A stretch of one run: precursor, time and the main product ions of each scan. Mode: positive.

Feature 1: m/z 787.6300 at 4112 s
194.9885=100;
593.6110=62;
731.3412=35;
732.3087=17;
184.0034=14;
769.7135=3

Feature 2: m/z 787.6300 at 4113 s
194.9282=100;
593.6067=54;
731.2983=33;
183.9628=18;
732.3125=17

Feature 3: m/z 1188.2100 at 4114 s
594.8892=100;
1170.8063=45;
1169.8154=34;
830.6188=32;
1152.4430=29;
593.7469=26;
561.9561=18;
1055.9603=18;
595.8605=17;
771.3694=16

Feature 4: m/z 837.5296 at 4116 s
463.5157=100;
445.4894=62;
339.9956=16;
820.5791=10;
462.8495=9;
777.6169=8;
819.8798=6;
778.6460=5;
184.0920=3

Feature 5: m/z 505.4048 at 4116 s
109.1019=100;
108.0455=88;
95.0862=76;
455.4665=72;
123.1175=50;
489.3542=44;
413.9099=44;
322.0666=42;
299.0667=41;
138.9122=36

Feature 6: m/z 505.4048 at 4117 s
487.4870=100;
488.4492=59;
455.7316=16;
283.1139=14;
469.4970=13;
449.3890=11;
281.1612=11;
451.5193=10;
282.1339=10;
435.2869=10

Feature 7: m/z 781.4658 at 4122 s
407.4324=100;
389.3842=47;
764.5223=33;
339.9676=19;
763.8489=13;
600.7887=8;
722.6075=5;
721.5262=4;
184.0601=4;
763.0450=4

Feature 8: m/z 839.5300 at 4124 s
792.6333=100;
762.6255=47;
465.5635=28;
463.5237=25;
183.9928=25;
822.7491=19;
821.8472=18;
445.4796=14;
761.6610=14;
791.6346=13

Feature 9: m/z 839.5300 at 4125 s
792.6050=100;
762.5382=41;
465.4675=29;
183.9912=20;
791.5654=18;
463.5690=17;
822.7408=15;
445.4416=12;
464.5571=12;
821.8099=12

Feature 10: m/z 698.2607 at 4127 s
225.0446=100;
221.0860=98;
239.0967=80;
149.0460=67;
299.0639=59;
295.1054=48;
281.0532=30;
167.0567=25;
369.1250=21;
355.0722=12

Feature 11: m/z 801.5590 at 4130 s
184.0746=100;
195.0374=12;
185.0782=12;
186.0788=3

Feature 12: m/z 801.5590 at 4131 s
219.1087=100;
784.2997=45;
184.0674=15;
782.9141=10;
728.4816=9;
203.0503=7;
607.7131=4;
185.0687=4;
660.7147=3

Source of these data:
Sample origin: Mus musculus
Acquired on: LTQ Orbitrap Velos
Preparation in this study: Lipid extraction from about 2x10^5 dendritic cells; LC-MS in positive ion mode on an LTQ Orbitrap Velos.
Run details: time: 12 h; material: dendritic cells; treatment: mock inoculum; method: lipidomics, positive mode, LTQ Orbitrap Velos
Data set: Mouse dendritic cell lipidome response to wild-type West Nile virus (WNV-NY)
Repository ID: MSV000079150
